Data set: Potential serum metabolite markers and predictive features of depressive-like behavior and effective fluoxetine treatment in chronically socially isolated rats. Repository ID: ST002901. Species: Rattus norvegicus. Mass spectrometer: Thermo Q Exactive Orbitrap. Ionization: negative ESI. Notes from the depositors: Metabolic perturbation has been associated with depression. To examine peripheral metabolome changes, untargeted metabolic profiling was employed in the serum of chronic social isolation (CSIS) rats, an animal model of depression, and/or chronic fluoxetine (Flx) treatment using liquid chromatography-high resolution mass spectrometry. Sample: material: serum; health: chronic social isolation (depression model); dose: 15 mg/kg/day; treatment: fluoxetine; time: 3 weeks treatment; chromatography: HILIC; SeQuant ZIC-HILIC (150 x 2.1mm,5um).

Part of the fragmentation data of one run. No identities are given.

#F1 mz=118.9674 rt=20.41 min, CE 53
93.160	918
70.862	859
68.618	999
60.055	792
57.877	819
57.388	927

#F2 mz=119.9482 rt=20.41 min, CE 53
105.995	169
89.778	185
84.932	164
61.988	999
56.779	159

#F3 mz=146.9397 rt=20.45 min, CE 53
118.968	264
90.972	145
89.025	113
61.988	999

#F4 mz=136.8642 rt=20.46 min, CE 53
136.864	566
128.913	191
122.611	170
120.349	179
117.544	163
98.518	200
93.035	999
58.554	143
50.419	142
50.130	147

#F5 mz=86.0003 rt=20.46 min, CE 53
86.000	999
70.712	375
55.875	350

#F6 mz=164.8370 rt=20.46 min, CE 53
91.481	952
73.291	876
67.774	828
54.731	999

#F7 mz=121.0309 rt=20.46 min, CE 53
121.031	999
98.117	152
81.619	152
70.715	160
66.633	138
59.535	140
57.179	156
54.534	155

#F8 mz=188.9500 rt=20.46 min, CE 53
161.946	852
160.979	925
132.503	878
127.565	789
104.737	999
86.388	958
72.757	847

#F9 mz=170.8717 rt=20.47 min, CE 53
116.914	696
111.242	675
91.973	999
66.159	745
61.704	900
54.475	651
51.479	612

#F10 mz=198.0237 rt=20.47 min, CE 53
163.092	782
155.019	990
63.962	999
51.033	522

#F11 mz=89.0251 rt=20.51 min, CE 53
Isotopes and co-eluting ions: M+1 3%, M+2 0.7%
89.025	999
87.009	16
71.014	27

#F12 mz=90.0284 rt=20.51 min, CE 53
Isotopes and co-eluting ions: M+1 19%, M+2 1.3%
90.028	999
88.037	37
85.842	40
74.668	40
73.729	34
65.192	37
61.282	33

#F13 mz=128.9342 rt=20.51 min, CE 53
84.944	999
56.891	262

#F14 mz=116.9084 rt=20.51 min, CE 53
99.927	999
73.030	534

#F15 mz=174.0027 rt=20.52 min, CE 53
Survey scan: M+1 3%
149.040	59
140.916	55
120.111	54
88.019	53
61.988	999

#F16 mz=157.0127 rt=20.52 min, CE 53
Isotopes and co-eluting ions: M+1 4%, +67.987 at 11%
113.985	212
100.851	215
89.025	999
75.106	187

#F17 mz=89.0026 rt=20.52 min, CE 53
87.010	756
72.993	173
71.014	999

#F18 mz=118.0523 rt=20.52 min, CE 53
74.025	999
53.518	774
50.203	781
50.108	628

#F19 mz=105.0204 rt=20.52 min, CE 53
97.081	999
71.083	756
69.694	904
64.823	817
59.827	827

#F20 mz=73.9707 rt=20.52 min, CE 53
73.971	999
65.746	663
58.048	608

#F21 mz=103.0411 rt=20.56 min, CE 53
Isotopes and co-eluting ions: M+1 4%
103.041	912
73.030	768
59.014	999
57.034	464

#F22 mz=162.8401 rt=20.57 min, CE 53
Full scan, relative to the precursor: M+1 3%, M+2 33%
162.840	999
92.031	237
91.973	235
71.064	229
57.022	156

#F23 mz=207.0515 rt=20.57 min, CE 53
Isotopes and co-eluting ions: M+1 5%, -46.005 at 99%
153.504	999
87.337	863
85.921	760
84.843	781
79.753	740
70.526	819

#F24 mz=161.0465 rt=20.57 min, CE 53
144.653	902
141.985	999
94.786	929
85.305	870
83.862	895
59.014	947

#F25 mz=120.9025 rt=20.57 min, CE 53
107.523	999
97.651	990
63.209	812
62.772	839

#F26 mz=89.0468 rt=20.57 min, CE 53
87.009	744
72.993	188
71.014	999

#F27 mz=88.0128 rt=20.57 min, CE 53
50.630	999

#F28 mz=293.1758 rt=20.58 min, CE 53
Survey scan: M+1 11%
176.966	779
174.886	862
158.891	999
137.032	924
125.081	848

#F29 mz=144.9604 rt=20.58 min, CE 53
120.456	842
90.827	999
81.859	875
75.093	824
73.450	789

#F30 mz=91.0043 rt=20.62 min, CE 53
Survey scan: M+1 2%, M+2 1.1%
78.452	853
77.306	887
74.487	859
69.660	879
63.313	888
54.008	783
53.810	913
53.558	999
52.374	866

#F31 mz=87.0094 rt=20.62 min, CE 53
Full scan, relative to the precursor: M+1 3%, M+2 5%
87.009	999
66.266	220

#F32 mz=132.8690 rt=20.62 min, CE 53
132.869	999
125.629	115
85.693	116
82.340	105
76.041	149
53.081	88
51.215	101

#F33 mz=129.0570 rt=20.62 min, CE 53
126.704	329
84.944	999
59.586	238
55.629	271
54.371	203

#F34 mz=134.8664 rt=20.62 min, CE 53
134.867	999
99.082	67
89.025	153
71.285	63
62.434	71

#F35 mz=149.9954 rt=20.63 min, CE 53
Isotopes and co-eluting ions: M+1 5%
149.995	923
126.685	999
106.006	810
68.693	913
67.634	843
66.107	719
53.153	728

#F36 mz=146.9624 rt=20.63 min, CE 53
118.968	97
91.974	47
90.972	92
89.025	133
87.926	58
75.972	39
61.988	999

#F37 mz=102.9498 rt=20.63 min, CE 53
73.030	492
59.014	999
57.034	585

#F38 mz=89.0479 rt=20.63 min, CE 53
87.009	712
71.014	999

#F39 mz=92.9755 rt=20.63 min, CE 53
77.581	999
76.218	788

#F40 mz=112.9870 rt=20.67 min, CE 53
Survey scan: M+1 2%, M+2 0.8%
68.996	999
67.487	79
64.625	66
59.381	70
58.452	61
56.937	68
53.436	64

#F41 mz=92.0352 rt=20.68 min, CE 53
92.035	999
89.583	64
77.460	58
69.749	63
58.345	54

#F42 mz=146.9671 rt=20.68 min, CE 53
128.966	37
90.972	71
90.103	41
89.025	43
87.926	59
84.958	45
81.961	50
61.988	999

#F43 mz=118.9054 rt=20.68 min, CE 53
95.603	999
75.250	810
73.052	813
68.911	820
61.142	806

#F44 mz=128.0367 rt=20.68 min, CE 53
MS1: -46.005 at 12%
128.036	999
126.013	512
87.657	421
69.133	444
64.330	459
63.331	454
60.630	370
57.873	455

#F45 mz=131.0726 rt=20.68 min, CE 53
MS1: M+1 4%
91.976	794
86.941	720
85.066	999
55.963	672
51.078	539

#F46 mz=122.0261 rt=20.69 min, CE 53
122.026	368
107.056	296
94.031	999
61.988	485

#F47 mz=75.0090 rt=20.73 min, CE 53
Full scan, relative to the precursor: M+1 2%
75.009	999
69.753	119
69.179	114
61.628	120
52.973	131
50.412	112

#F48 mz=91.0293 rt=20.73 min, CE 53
91.029	999
55.117	144
54.266	198

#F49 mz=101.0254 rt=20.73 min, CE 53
101.025	859
67.865	493
66.468	472
60.713	455
59.527	391
59.014	999
58.416	464

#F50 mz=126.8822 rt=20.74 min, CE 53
89.762	305
82.947	999
74.771	279
63.933	287
61.917	273
53.314	310

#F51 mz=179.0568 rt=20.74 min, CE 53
153.889	975
120.086	893
113.103	999
57.975	901
